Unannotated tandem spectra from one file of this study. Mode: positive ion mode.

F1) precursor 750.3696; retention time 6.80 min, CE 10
163.0602 <1>
750.3695 <100>

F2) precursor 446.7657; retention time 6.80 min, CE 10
172.0967 <1>
446.7654 <100>

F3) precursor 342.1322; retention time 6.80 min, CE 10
253.8795 <4>
282.9046 <4>
300.8945 <3>
301.1412 <16>
314.9089 <5>
318.9063 <3>
318.9428 <3>
319.1164 <46>
319.1530 <4>
342.1322 <100>

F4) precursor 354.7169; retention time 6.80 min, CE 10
245.2259 <1>
263.2366 <1>
331.9152 <1>
354.7166 <100>

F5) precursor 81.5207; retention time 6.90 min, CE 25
53.0387 <5>
54.0340 <2>
56.9649 <100>
79.0543 <4>

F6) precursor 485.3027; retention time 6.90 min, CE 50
110.0964 <4>
118.0862 <4>
153.1022 <14>
154.0862 <100>
155.0895 <7>
171.1128 <18>
172.0968 <23>
196.1444 <12>
197.1285 <16>
214.1551 <4>

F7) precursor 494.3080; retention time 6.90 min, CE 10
493.4816 <1>
493.5662 <1>
493.8157 <1>
494.0688 <1>
494.3079 <100>

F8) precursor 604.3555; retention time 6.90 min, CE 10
603.5346 <1>
604.3551 <100>
604.6022 <1>

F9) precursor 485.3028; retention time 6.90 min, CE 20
154.0861 <2>
171.1128 <2>
172.0967 <10>
263.1599 <6>
342.2017 <4>
354.2260 <5>
354.7280 <2>
399.7578 <7>
400.2588 <3>
485.3027 <100>

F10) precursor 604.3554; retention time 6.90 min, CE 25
154.0855 <11>
172.0961 <10>
189.1226 <2>
263.1596 <21>
324.1911 <2>
342.2018 <100>
343.2049 <8>
433.2653 <59>
434.2685 <6>
604.3553 <48>

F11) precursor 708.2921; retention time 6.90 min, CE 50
56.0483 <11>
84.0433 <10>
84.0797 <81>
102.0538 <16>
104.0518 <14>
110.0702 <96>
129.1011 <100>
136.0746 <23>
178.0853 <9>
223.1068 <28>

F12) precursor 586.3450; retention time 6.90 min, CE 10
415.2554 <1>
586.3446 <100>

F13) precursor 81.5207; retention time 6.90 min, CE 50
53.0387 <11>
54.0339 <9>
55.0542 <3>
56.9649 <100>
63.9424 <18>
67.0418 <11>
79.0542 <3>

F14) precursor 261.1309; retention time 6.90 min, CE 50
56.0496 <17>
56.9649 <29>
61.0107 <7>
84.0444 <34>
84.9597 <17>
85.0284 <100>
91.0542 <7>
104.0528 <6>
190.9533 <6>
261.1309 <26>

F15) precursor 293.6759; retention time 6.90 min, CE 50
82.0652 <13>
99.0679 <7>
110.0601 <10>
110.0965 <10>
118.0863 <11>
126.0914 <10>
153.1023 <11>
154.0862 <100>
172.0968 <14>
197.1285 <18>

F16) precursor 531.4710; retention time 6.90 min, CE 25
60.0442 <20>
84.0442 <19>
84.0806 <14>
102.0547 <40>
110.0710 <25>
129.1020 <40>
189.0867 <13>
207.0974 <13>
223.1076 <100>
251.1026 <13>

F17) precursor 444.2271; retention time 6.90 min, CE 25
60.0447 <21>
74.0603 <6>
86.0966 <100>
87.1000 <4>
88.0396 <5>
106.0500 <82>
110.0714 <5>
219.1341 <7>
251.1502 <4>
368.1563 <10>

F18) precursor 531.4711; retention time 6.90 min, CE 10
223.1076 <6>
251.1025 <4>
413.1760 <10>
433.5129 <5>
448.6944 <15>
449.1963 <6>
526.9683 <13>
527.2192 <13>
527.4693 <8>
531.4709 <100>

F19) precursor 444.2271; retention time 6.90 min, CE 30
60.0447 <22>
74.0603 <7>
86.0967 <100>
87.1000 <4>
88.0395 <5>
106.0501 <65>
110.0714 <12>
219.1340 <4>
251.1502 <8>
368.1566 <21>

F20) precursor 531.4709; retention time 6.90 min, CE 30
60.0441 <26>
84.0441 <29>
84.0805 <32>
102.0547 <52>
110.0710 <67>
129.1019 <61>
136.0754 <17>
189.0868 <22>
207.0973 <15>
223.1075 <100>

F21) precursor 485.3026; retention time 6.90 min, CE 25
154.0861 <24>
171.1127 <9>
172.0967 <41>
215.1388 <6>
263.1601 <8>
342.2021 <38>
343.2053 <6>
391.2442 <7>
433.2650 <11>
485.3027 <100>

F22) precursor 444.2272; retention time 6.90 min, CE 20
60.0447 <14>
74.0602 <3>
86.0967 <76>
87.1000 <3>
88.0395 <3>
106.0500 <100>
219.1341 <9>
368.1563 <4>
377.7079 <8>
435.2222 <4>

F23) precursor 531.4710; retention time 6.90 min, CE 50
56.0492 <8>
60.0441 <17>
84.0442 <30>
84.0806 <44>
102.0548 <27>
110.0710 <100>
129.1020 <41>
136.0754 <17>
189.0867 <7>
223.1076 <25>

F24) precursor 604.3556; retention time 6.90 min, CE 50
110.0601 <3>
118.0863 <4>
126.0914 <3>
153.1025 <4>
154.0863 <100>
155.0894 <4>
171.1129 <3>
172.0969 <24>
196.1446 <8>
197.1286 <4>

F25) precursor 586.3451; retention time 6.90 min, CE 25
154.0863 <26>
171.1128 <10>
172.0969 <36>
215.1390 <9>
245.1497 <18>
342.2022 <56>
397.2443 <18>
415.2550 <100>
416.2616 <5>
586.3446 <75>

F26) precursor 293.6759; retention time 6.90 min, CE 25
153.1022 <8>
154.0862 <58>
171.1127 <7>
172.0967 <100>
197.1284 <11>
212.1336 <7>
221.1389 <37>
230.1441 <27>
270.1812 <18>
288.1916 <19>

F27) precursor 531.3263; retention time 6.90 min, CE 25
154.0862 <19>
171.1127 <5>
172.0967 <9>
189.1232 <4>
342.2021 <100>
343.2054 <14>
373.7364 <6>
433.2655 <31>
434.2687 <5>
531.3260 <66>

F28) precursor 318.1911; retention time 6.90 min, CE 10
259.1175 <1>
276.9542 <1>
294.9648 <1>
318.1910 <100>

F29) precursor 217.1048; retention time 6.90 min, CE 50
55.9339 <100>
56.9643 <32>
60.0438 <6>
72.9367 <20>
84.9593 <17>
90.9473 <24>
104.9868 <15>
114.9712 <51>
132.9817 <6>
194.9432 <8>

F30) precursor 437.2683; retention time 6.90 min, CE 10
436.2512 <1>
436.6682 <2>
436.7768 <8>
437.2383 <1>
437.2682 <100>

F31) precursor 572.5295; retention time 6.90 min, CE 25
84.0784 <9>
110.0690 <13>
129.1000 <16>
156.0746 <36>
568.0263 <8>
568.2739 <30>
568.5240 <27>
568.7742 <17>
569.0246 <7>
572.5291 <100>

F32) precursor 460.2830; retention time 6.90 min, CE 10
459.2852 <5>
459.5443 <1>
459.7808 <2>
459.9591 <1>
460.2830 <100>

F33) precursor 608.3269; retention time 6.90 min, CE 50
154.0862 <94>
265.1160 <25>
321.1420 <37>
338.1686 <33>
364.1843 <100>
393.2107 <36>
436.2534 <82>
437.2353 <44>
480.2794 <61>
608.3271 <56>

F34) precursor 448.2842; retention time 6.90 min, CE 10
447.2759 <1>
447.7644 <5>
447.9596 <3>
448.0319 <2>
448.2556 <1>
448.2847 <100>
448.5328 <1>

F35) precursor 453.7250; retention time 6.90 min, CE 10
413.2660 <100>
453.7248 <35>

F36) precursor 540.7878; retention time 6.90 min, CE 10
178.2307 <1>
540.7875 <100>

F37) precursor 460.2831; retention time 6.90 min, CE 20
154.0860 <2>
172.0968 <4>
173.1285 <3>
215.1391 <2>
366.2301 <1>
374.2223 <7>
374.7238 <2>
451.2833 <1>
460.2829 <100>

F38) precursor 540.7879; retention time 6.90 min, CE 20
86.0966 <8>
110.0715 <7>
116.0708 <23>
156.0766 <3>
203.1027 <19>
267.1089 <12>
469.2582 <3>
483.2557 <15>
483.7572 <8>
540.7873 <100>

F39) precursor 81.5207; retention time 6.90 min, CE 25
53.0387 <4>
56.9649 <100>

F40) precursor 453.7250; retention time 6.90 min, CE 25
102.0552 <4>
173.1287 <4>
229.0088 <2>
282.1743 <2>
296.1717 <3>
301.1410 <3>
357.2243 <2>
389.2038 <8>
389.7048 <3>
413.2661 <100>

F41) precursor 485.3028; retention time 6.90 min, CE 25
154.0863 <15>
171.1128 <8>
172.0968 <56>
263.1601 <41>
342.2025 <8>
354.2260 <65>
354.7276 <21>
399.7577 <50>
400.2591 <20>
485.3028 <100>

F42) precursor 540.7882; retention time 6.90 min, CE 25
84.0811 <11>
86.0968 <46>
110.0716 <46>
116.0709 <100>
156.0770 <13>
203.1028 <77>
267.1090 <43>
483.2557 <26>
483.7581 <15>
540.7877 <57>

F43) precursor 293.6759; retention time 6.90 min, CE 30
118.0863 <7>
153.1022 <10>
154.0862 <100>
155.0896 <6>
171.1127 <10>
172.0968 <89>
197.1285 <26>
221.1389 <13>
270.1812 <21>
288.1918 <13>

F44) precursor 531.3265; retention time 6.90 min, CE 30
154.0862 <47>
171.1128 <7>
172.0967 <14>
288.1917 <11>
324.1918 <7>
342.2023 <100>
343.2055 <14>
379.2550 <8>
433.2656 <33>
531.3260 <11>

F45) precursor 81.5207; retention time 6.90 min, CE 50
53.0387 <37>
54.0339 <45>
55.0417 <5>
55.0543 <18>
56.9649 <100>
58.9978 <6>
63.9424 <46>
65.0385 <7>
67.0417 <38>
79.0543 <18>

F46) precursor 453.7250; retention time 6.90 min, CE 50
60.0447 <32>
70.0654 <64>
84.0447 <34>
86.0967 <40>
110.0715 <100>
112.0871 <25>
115.0869 <25>
173.1286 <70>
207.1242 <25>
363.2250 <21>

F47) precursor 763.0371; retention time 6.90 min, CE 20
129.0991 <3>
156.0737 <12>
615.3092 <3>
711.3446 <2>
711.6809 <3>
712.0143 <2>
757.0333 <4>
757.3657 <5>
757.6979 <4>
763.0362 <100>

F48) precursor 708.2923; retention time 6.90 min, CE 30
84.0805 <18>
102.0547 <5>
110.0710 <32>
129.1019 <100>
130.1052 <5>
189.0867 <7>
207.0973 <7>
223.1074 <39>
245.0766 <5>
316.1136 <7>

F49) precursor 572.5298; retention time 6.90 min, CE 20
110.0689 <1>
129.1001 <2>
156.0747 <6>
308.1577 <2>
568.0265 <3>
568.2746 <8>
568.5246 <8>
568.7744 <4>
569.0245 <2>
572.5293 <100>

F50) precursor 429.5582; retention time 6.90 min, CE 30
74.0603 <19>
84.0810 <22>
86.0967 <81>
100.0759 <14>
110.0715 <22>
129.1024 <100>
145.0974 <16>
218.1501 <36>
240.1344 <17>
267.1090 <12>

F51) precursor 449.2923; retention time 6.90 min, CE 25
154.0863 <54>
171.1128 <50>
172.0969 <100>
342.2024 <23>
354.2260 <31>
354.7264 <24>
355.2337 <28>
440.2874 <47>
440.7886 <22>
449.2903 <69>

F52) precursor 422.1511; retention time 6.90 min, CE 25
80.9464 <1>
104.1055 <1>
164.9191 <1>
178.2292 <1>
363.0808 <1>
422.1506 <100>

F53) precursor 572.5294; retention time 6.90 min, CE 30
72.0784 <11>
84.0784 <65>
86.0940 <15>
110.0690 <67>
129.1000 <51>
156.0747 <100>
308.1579 <11>
568.2745 <15>
568.5238 <14>
572.5292 <19>

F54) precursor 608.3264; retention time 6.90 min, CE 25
154.0857 <3>
155.0890 <1>
171.1120 <1>
172.0964 <3>
184.0729 <1>
215.1383 <2>
342.2014 <1>
480.2795 <2>
608.3264 <100>

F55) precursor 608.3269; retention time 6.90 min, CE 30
154.0861 <16>
155.0890 <4>
172.0967 <9>
197.1282 <4>
342.2019 <3>
343.2054 <5>
344.2084 <6>
345.2102 <3>
480.2781 <5>
608.3264 <100>

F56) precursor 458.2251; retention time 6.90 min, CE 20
86.0947 <7>
110.0696 <9>
129.1006 <8>
156.0752 <15>
308.1582 <12>
454.8201 <39>
455.0204 <52>
455.2211 <29>
455.4214 <13>
458.2250 <100>

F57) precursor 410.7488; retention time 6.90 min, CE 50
100.0757 <8>
110.0965 <6>
126.0913 <6>
153.1021 <7>
154.0862 <100>
155.0895 <9>
171.1129 <7>
172.0968 <15>
196.1445 <10>
197.1284 <20>

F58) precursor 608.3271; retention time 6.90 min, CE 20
154.0857 <1>
172.0966 <2>
215.1384 <2>
344.2079 <2>
345.2101 <1>
608.3265 <100>

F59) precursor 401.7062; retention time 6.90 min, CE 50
70.0652 <21>
72.0809 <38>
84.0445 <28>
86.0965 <37>
154.0863 <100>
155.0895 <12>
172.0969 <17>
196.1445 <12>
197.1283 <19>
239.1502 <12>

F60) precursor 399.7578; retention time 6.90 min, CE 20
154.0862 <13>
171.1128 <25>
172.0969 <35>
242.1681 <10>
305.6995 <22>
327.2206 <8>
369.2314 <14>
390.7524 <51>
391.2535 <18>
399.7577 <100>

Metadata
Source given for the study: Homo sapiens
Data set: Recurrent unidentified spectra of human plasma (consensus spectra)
